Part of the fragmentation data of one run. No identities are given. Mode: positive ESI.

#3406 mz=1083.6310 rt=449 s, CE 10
m=767.4391;h=100
m=605.3334;h=83
m=766.9295;h=65
m=800.3703;h=38
m=1016.7509;h=32
m=480.3105;h=29
m=461.7549;h=28
m=548.7817;h=27
m=1083.6406;h=26
m=653.8503;h=22
m=547.7902;h=20
m=591.3265;h=17
m=822.4388;h=17
m=624.4131;h=16
m=636.8910;h=16
m=956.9056;h=15
m=1065.0198;h=14
m=628.4606;h=14

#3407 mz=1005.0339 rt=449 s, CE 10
m=904.4152;h=100
m=601.3981;h=71
m=938.9719;h=45
m=226.1162;h=41
m=159.8240;h=30
m=621.8862;h=29
m=634.3118;h=28
m=676.5543;h=28
m=150.0271;h=26
m=584.0909;h=26
m=711.8630;h=26
m=734.5875;h=26
m=792.0303;h=26
m=923.4786;h=26
m=926.9977;h=26
m=110.9876;h=24
m=948.1608;h=24

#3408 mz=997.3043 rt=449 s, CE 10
m=824.3235;h=100
m=654.7711;h=80
m=357.1232;h=61
m=547.6385;h=35
m=337.7694;h=33
m=917.3651;h=33
m=140.8516;h=31
m=211.0335;h=31
m=222.9555;h=31
m=327.7018;h=31
m=357.3833;h=31
m=435.7795;h=31
m=643.9659;h=31
m=830.9837;h=31
m=884.5469;h=31
m=192.2187;h=29
m=282.8068;h=29
m=419.8671;h=29

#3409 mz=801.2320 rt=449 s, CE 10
m=713.9227;h=100
m=723.5303;h=89
m=714.8049;h=74
m=754.9208;h=74
m=127.0837;h=53
m=242.7435;h=50
m=469.0316;h=50
m=701.5846;h=50
m=718.9531;h=50
m=476.1127;h=45
m=624.9537;h=45
m=611.0403;h=42
m=631.4883;h=42
m=82.9317;h=39
m=123.0061;h=39
m=242.7732;h=39
m=313.7603;h=39
m=362.4042;h=39

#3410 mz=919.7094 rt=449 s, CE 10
m=919.7176;h=100
m=734.3572;h=89
m=673.2282;h=84
m=701.0289;h=52
m=822.2981;h=48
m=66.9471;h=26
m=337.7562;h=24
m=528.9879;h=24
m=805.7987;h=24
m=77.9456;h=23
m=108.8898;h=23
m=294.8548;h=23
m=314.0288;h=23
m=453.4817;h=23
m=664.3286;h=23
m=829.8069;h=23
m=839.5555;h=23

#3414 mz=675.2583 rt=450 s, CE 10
m=675.2576;h=100
m=669.1399;h=3
m=519.2867;h=1
m=623.5580;h=1
m=318.8062;h=1
m=551.8296;h=1
m=636.5179;h=1
m=656.5253;h=1
m=439.3686;h=1
m=486.6601;h=1
m=394.9803;h=1
m=478.1076;h=1
m=505.0034;h=1
m=472.5257;h=1
m=453.6843;h=1
m=109.9584;h=1
m=522.7650;h=1
m=652.0276;h=1

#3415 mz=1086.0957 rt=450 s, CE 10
m=548.7808;h=100
m=766.9321;h=69
m=1086.0931;h=56
m=541.2688;h=51
m=654.8546;h=49
m=1040.4161;h=47
m=937.5095;h=46
m=211.1436;h=44
m=710.9048;h=42
m=640.4278;h=41
m=532.9191;h=38
m=950.0066;h=38
m=183.1525;h=37
m=654.3621;h=35
m=1068.2968;h=33
m=469.7243;h=32
m=1081.8324;h=30
m=645.6953;h=29

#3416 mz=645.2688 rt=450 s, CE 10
m=645.2687;h=100
m=399.1585;h=11
m=111.0413;h=4
m=467.2120;h=4
m=482.6930;h=4
m=402.6820;h=4
m=400.1608;h=3
m=405.2370;h=3
m=534.1728;h=3
m=403.1492;h=3
m=585.2404;h=3
m=248.0877;h=3
m=289.1277;h=2
m=488.3213;h=2
m=458.1757;h=2
m=513.0233;h=2
m=254.1273;h=2
m=85.0625;h=2

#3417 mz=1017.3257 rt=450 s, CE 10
m=835.9692;h=100
m=198.9801;h=74
m=776.9310;h=62
m=1017.3386;h=58
m=157.1296;h=57
m=777.9440;h=56
m=972.5437;h=56
m=586.3054;h=50
m=914.0587;h=46
m=897.3959;h=44
m=888.5394;h=43
m=778.9355;h=42
m=187.1068;h=36
m=343.1993;h=32
m=354.2177;h=32
m=903.1783;h=29
m=921.6223;h=29
m=604.5533;h=28

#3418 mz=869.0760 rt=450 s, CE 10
m=605.3235;h=100
m=601.8933;h=54
m=713.8820;h=53
m=409.2867;h=45
m=714.3872;h=45
m=237.2188;h=43
m=860.0922;h=40
m=835.4413;h=38
m=87.9093;h=35
m=551.7407;h=33
m=846.5857;h=32
m=709.2145;h=29
m=834.9448;h=28
m=766.9332;h=27
m=802.7075;h=27
m=299.9651;h=26
m=486.8592;h=25
m=285.9430;h=20

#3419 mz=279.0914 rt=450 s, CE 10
m=279.0901;h=100
m=197.8634;h=48
m=201.0438;h=45
m=154.0778;h=44
m=191.8538;h=42
m=171.0298;h=34
m=200.9803;h=20
m=114.0779;h=18
m=246.8881;h=18

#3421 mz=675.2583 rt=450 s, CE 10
m=675.2573;h=100
m=306.1853;h=8
m=638.4328;h=2
m=402.1064;h=1
m=243.0295;h=1
m=215.9761;h=1
m=553.8950;h=1
m=411.7542;h=1
m=397.6902;h=1
m=588.7166;h=1
m=341.0557;h=1
m=665.4340;h=1
m=286.0116;h=1

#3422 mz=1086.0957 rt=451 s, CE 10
m=110.8883;h=100
m=605.3363;h=18
m=948.5187;h=17
m=767.4448;h=15
m=888.0841;h=14
m=540.2856;h=11
m=983.4731;h=9
m=282.1825;h=8
m=421.2837;h=8
m=548.7884;h=8
m=1086.0935;h=8
m=835.4382;h=7
m=605.3108;h=7
m=720.2022;h=7
m=483.7460;h=6
m=653.8425;h=6
m=837.0489;h=6
m=1014.2321;h=6

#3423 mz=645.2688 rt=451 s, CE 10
m=645.2696;h=100
m=399.1573;h=3
m=337.9686;h=2
m=543.1938;h=2
m=496.2008;h=2
m=517.2094;h=2
m=326.8598;h=2
m=240.0072;h=2
m=371.1483;h=1
m=169.0458;h=1
m=400.1615;h=1
m=399.1478;h=1
m=269.0946;h=1
m=344.0500;h=1
m=606.1534;h=1
m=303.0789;h=1
m=181.0874;h=1
m=476.3433;h=1

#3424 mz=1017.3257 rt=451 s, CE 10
m=870.9858;h=100
m=703.4163;h=86
m=160.8949;h=74
m=202.1241;h=74
m=664.8524;h=74
m=1001.3912;h=74
m=1017.3328;h=74
m=426.2755;h=71
m=201.0858;h=63
m=462.7808;h=63
m=819.1298;h=63
m=713.2578;h=60
m=995.2046;h=60
m=944.5373;h=57
m=555.3040;h=54
m=921.7078;h=54
m=342.7500;h=51
m=440.2694;h=51

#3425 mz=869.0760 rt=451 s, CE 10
m=575.4985;h=100
m=516.6655;h=59
m=605.3279;h=42
m=655.3600;h=40
m=704.0091;h=25
m=555.6131;h=15
m=75.0180;h=12
m=340.9250;h=12
m=441.0439;h=12
m=81.8840;h=12
m=64.0326;h=11
m=116.1483;h=11
m=127.9338;h=11
m=417.6668;h=11
m=433.8865;h=11
m=526.6709;h=11
m=704.4655;h=11
m=711.2889;h=11

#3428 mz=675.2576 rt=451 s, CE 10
m=675.2563;h=100
m=294.8848;h=1
m=612.5557;h=1
m=630.1888;h=1
m=641.0805;h=1
m=636.1873;h=1
m=472.1395;h=1
m=420.8447;h=1
m=400.9415;h=1
m=536.7969;h=1
m=477.6513;h=1
m=555.1135;h=1
m=519.3224;h=1

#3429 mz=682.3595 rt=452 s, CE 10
m=682.3600;h=100
m=321.7436;h=22
m=57.0683;h=10
m=181.0819;h=10
m=271.1165;h=9
m=181.0873;h=8
m=502.1151;h=8
m=509.1366;h=7
m=247.1126;h=5
m=501.0669;h=5
m=339.9843;h=5
m=642.1007;h=5
m=282.3174;h=5
m=314.3193;h=4
m=542.1661;h=4
m=637.5594;h=4
m=97.0255;h=4
m=428.4331;h=4

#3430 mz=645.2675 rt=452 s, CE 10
m=645.2662;h=100
m=399.1577;h=10
m=557.2133;h=1
m=243.0556;h=1
m=500.9752;h=1
m=365.1025;h=1
m=269.0967;h=1
m=368.6981;h=1
m=229.1034;h=1
m=297.0933;h=1
m=339.1305;h=1
m=374.9462;h=1
m=400.1670;h=1
m=97.0257;h=1
m=570.7099;h=1
m=97.0296;h=1
m=400.1566;h=1
m=297.7853;h=1

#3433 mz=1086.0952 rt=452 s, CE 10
m=1029.5579;h=100
m=605.3234;h=99
m=1081.8467;h=93
m=1086.1018;h=82
m=1036.0732;h=51
m=654.3614;h=48
m=654.8544;h=46
m=688.3749;h=45
m=1008.6362;h=42
m=830.5480;h=37
m=604.3494;h=34
m=526.7837;h=33
m=1001.7577;h=32
m=748.9208;h=29
m=437.3025;h=28
m=682.1221;h=28
m=766.9478;h=27
m=890.8966;h=27

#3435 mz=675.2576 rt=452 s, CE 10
m=675.2568;h=100
m=370.0671;h=2
m=57.0684;h=2
m=361.0553;h=1
m=574.1365;h=1
m=171.9675;h=1
m=186.9636;h=1
m=430.0958;h=1
m=271.1112;h=1
m=241.9829;h=1
m=136.9334;h=1
m=473.7283;h=1
m=487.1144;h=1
m=271.1178;h=1
m=181.9530;h=1
m=309.9257;h=1
m=403.3097;h=1
m=471.6586;h=1

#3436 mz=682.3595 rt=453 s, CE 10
m=682.3561;h=100
m=526.9520;h=42
m=373.1788;h=32
m=85.0635;h=26
m=514.9889;h=25
m=530.5475;h=16
m=62.9446;h=15
m=374.1823;h=15
m=416.0824;h=15
m=431.8134;h=15
m=476.7689;h=15
m=268.9346;h=14
m=437.0446;h=14
m=437.1748;h=14
m=511.7988;h=14
m=567.2198;h=14
m=593.4417;h=14
m=599.4889;h=14

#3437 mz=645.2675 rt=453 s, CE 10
m=645.2686;h=100
m=399.1588;h=7
m=269.0955;h=1
m=311.1078;h=1
m=543.1967;h=1
m=400.1615;h=1
m=339.1395;h=1
m=498.8250;h=1
m=642.0604;h=1

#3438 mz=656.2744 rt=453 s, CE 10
m=413.1769;h=100
m=353.1547;h=33
m=269.0949;h=16
m=287.1078;h=15
m=414.1729;h=15
m=444.1171;h=11
m=576.6194;h=11
m=640.4277;h=9
m=633.1324;h=9
m=247.0409;h=8
m=85.0666;h=7
m=652.1883;h=7
m=329.1129;h=7
m=468.5044;h=6
m=599.2587;h=6
m=311.1003;h=6
m=536.1990;h=6
m=539.3729;h=6

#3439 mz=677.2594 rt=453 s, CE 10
m=677.2648;h=100
m=677.2495;h=82
m=383.1982;h=20
m=271.0239;h=19
m=388.0851;h=18
m=201.9880;h=17
m=648.7081;h=15
m=110.9508;h=13
m=212.0060;h=11
m=639.4749;h=11
m=346.0363;h=10
m=254.0254;h=10
m=618.5428;h=10
m=267.9750;h=9
m=360.0424;h=9
m=458.0871;h=9
m=674.1149;h=9
m=229.0148;h=8

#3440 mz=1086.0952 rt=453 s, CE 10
m=493.2590;h=100
m=1086.0995;h=92
m=767.4354;h=57
m=438.4589;h=51
m=835.3660;h=42
m=431.1644;h=38
m=582.3221;h=36
m=211.1398;h=34
m=66.0756;h=32
m=227.8909;h=32
m=930.9969;h=32
m=1026.8287;h=32
m=54.9990;h=30
m=549.3129;h=30
m=74.0721;h=28
m=74.0928;h=28
m=168.1237;h=28
m=239.7453;h=28

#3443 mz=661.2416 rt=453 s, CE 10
m=661.2424;h=100
m=613.1476;h=1
m=659.7294;h=1
m=580.8624;h=1
m=581.7053;h=1
m=213.9670;h=1
m=455.7935;h=1
m=593.5134;h=1
m=505.7063;h=1
m=651.3633;h=1
m=451.5184;h=1
m=647.7308;h=1
m=365.7661;h=1
m=409.8164;h=1
m=611.9364;h=1
m=226.9254;h=1
m=512.5359;h=1

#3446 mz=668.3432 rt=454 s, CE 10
m=153.9336;h=100
m=668.3430;h=62
m=451.1160;h=8
m=86.0692;h=7
m=366.0663;h=7
m=282.9466;h=5
m=326.9770;h=5
m=464.7058;h=5
m=503.7865;h=4
m=153.9850;h=4
m=560.7111;h=4
m=641.8389;h=4
m=247.1165;h=4
m=367.9763;h=4
m=407.1532;h=4
m=85.0642;h=3
m=253.9765;h=3
m=206.8783;h=3

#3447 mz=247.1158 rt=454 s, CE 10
m=98.9833;h=100
m=191.9348;h=100
m=97.0277;h=97
m=85.0637;h=75
m=127.0401;h=57
m=143.1165;h=25
m=73.0175;h=23
m=149.9056;h=23
m=54.0091;h=22
m=80.9738;h=22
m=100.0375;h=22
m=110.8426;h=22
m=190.9286;h=22

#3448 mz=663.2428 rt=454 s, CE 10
m=663.2396;h=100
m=663.2520;h=51
m=80.0327;h=12
m=517.5260;h=12
m=543.3849;h=12
m=572.6616;h=9
m=369.0877;h=9
m=337.1904;h=8
m=329.0407;h=8
m=596.2051;h=8
m=532.4216;h=8
m=132.0890;h=6
m=492.7066;h=6
m=561.0045;h=5
m=171.1608;h=5
m=449.8858;h=5
m=415.1294;h=5
m=567.8212;h=5

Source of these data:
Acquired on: Waters SYNAPT G2-S
